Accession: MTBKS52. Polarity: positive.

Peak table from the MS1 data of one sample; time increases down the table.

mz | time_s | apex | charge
111.994 | 3 | 4.1e0 | -
472.802 | 4 | 2.0e0 | -
140.955 | 6 | 5.1e0 | -
146.942 | 6 | 3.0e0 | -
119.062 | 7 | 6.2e0 | -
110.014 | 7 | 8.1e0 | -
100.944 | 7 | 3.0e0 | -
495.046 | 7 | 2.0e0 | -
186.957 | 8 | 5.6e1 | -
192.971 | 8 | 4.1e0 | -
101.042 | 9 | 1.2e1 | -
139.018 | 9 | 1.1e1 | -
112.967 | 9 | 6.6e0 | -
142.959 | 9 | 1.7e1 | -
106.993 | 9 | 5.1e0 | -
130.968 | 10 | 8.4e1 | -
195.976 | 10 | 3.0e0 | -
424.792 | 10 | 2.0e0 | -
130.016 | 11 | 1.1e1 | -
159.964 | 11 | 2.0e1 | -
117.942 | 11 | 1.3e1 | -
210.922 | 11 | 1.1e1 | -
183.008 | 12 | 1.2e1 | -
116.971 | 12 | 5.1e0 | -
184.978 | 13 | 1.1e1 | -
256.891 | 13 | 4.1e0 | -
131.930 | 13 | 3.0e0 | -
101.045 | 14 | 1.2e1 | -
105.951 | 14 | 3.0e0 | -
113.967 | 15 | 3.6e1 | -
145.957 | 15 | 1.8e1 | -
139.023 | 15 | 1.4e1 | -
149.976 | 15 | 7.9e0 | -
131.962 | 15 | 5.1e0 | -
143.256 | 15 | 3.0e0 | -
157.030 | 15 | 7.1e0 | -
182.980 | 16 | 3.1e1 | -
110.019 | 16 | 4.1e0 | -
183.942 | 16 | 4.1e0 | -
119.049 | 17 | 5.7e0 | -
111.031 | 17 | 2.7e1 | -
111.959 | 18 | 2.0e0 | -
117.937 | 19 | 1.3e1 | -
102.012 | 19 | 1.0e1 | -
114.964 | 19 | 7.1e0 | -
208.960 | 20 | 6.1e0 | -
145.965 | 21 | 1.4e1 | -
102.092 | 21 | 5.1e0 | -
114.995 | 21 | 5.1e0 | -
102.037 | 23 | 4.1e0 | -
235.860 | 24 | 2.0e0 | -
113.967 | 25 | 3.1e1 | -
140.017 | 25 | 2.0e0 | -
130.972 | 25 | 6.9e1 | -
149.950 | 26 | 1.5e1 | -
102.015 | 26 | 9.1e0 | -
109.068 | 26 | 3.0e0 | -
101.093 | 26 | 3.0e0 | -
151.956 | 26 | 1.0e1 | -
147.054 | 26 | 6.1e0 | -
207.025 | 26 | 3.0e0 | -
118.940 | 27 | 1.0e1 | -
234.991 | 27 | 5.1e0 | -
129.048 | 28 | 8.5e0 | -
139.021 | 28 | 1.7e1 | -
195.919 | 28 | 4.1e0 | -
176.981 | 28 | 4.1e0 | -
145.948 | 29 | 2.2e1 | -
172.005 | 29 | 7.2e0 | -
241.901 | 29 | 1.3e1 | -
128.028 | 29 | 7.1e0 | -
182.982 | 30 | 2.8e1 | -
111.028 | 30 | 1.9e1 | -
118.945 | 31 | 1.4e1 | -
130.970 | 31 | 7.1e1 | -
157.036 | 31 | 8.6e0 | -
566.639 | 32 | 2.0e0 | -
119.048 | 33 | 7.1e0 | -
113.969 | 33 | 3.9e1 | -
139.953 | 35 | 6.6e0 | -
107.969 | 35 | 4.1e0 | -
107.942 | 36 | 3.8e0 | -
140.957 | 36 | 8.1e0 | -
139.964 | 38 | 1.5e1 | -
117.936 | 38 | 1.4e1 | -
102.014 | 39 | 7.1e0 | -
125.985 | 39 | 4.1e0 | -
272.941 | 42 | 3.1e1 | -
100.029 | 42 | 5.5e1 | -
105.007 | 42 | 5.2e1 | -
123.047 | 42 | 4.7e1 | -
117.947 | 42 | 2.1e1 | -
257.946 | 42 | 1.3e1 | -
156.017 | 43 | 6.5e1 | -
611.889 | 43 | 3.9e1 | -
110.268 | 43 | 3.8e1 | -
471.883 | 43 | 2.2e1 | -
301.900 | 43 | 3.5e1 | -
184.964 | 44 | 7.8e1 | -
610.872 | 44 | 3.2e1 | -
